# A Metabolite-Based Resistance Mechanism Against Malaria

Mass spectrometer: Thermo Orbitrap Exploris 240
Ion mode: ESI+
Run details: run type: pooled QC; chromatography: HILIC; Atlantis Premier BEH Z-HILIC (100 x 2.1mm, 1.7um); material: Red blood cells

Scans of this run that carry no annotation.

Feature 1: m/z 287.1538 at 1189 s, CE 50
strong (>30%): 180.0803 177.0674 97.0049 81.0701
medium (5-30%): 111.0206 181.0885 156.1457 50.0589 99.0808

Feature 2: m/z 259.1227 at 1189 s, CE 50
strong (>30%): 167.0729 72.4030 58.3806 235.9569 219.8694 88.7259 88.8282

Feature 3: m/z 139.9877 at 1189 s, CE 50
strong (>30%): 116.9716 57.9347 63.9743

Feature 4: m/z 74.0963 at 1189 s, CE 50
strong (>30%): 74.0964
medium (5-30%): 46.0651

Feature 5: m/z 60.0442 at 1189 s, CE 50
strong (>30%): 60.0443 43.0178
weak (<5%): 42.0337

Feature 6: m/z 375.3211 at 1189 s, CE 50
strong (>30%): 72.0211 51.6187 77.3606 60.8138 64.6567 175.4568

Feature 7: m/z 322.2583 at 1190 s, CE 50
strong (>30%): 147.4427 98.2696 53.8142 138.3582 57.3534 58.0708 180.7536

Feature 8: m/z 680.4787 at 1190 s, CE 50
strong (>30%): 223.0551 483.9857 75.8840

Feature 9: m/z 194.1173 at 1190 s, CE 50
strong (>30%): 135.0439 194.1183 58.0652
medium (5-30%): 107.0494

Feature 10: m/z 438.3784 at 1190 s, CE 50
strong (>30%): 89.0595 429.0073 102.9554 162.0555 103.8989 186.9774

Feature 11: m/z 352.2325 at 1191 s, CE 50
strong (>30%): 57.8567 192.6246 198.4864 191.1177 102.9731 103.6500

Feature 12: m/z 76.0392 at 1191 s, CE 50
strong (>30%): 76.0392
medium (5-30%): 51.7539 65.0137
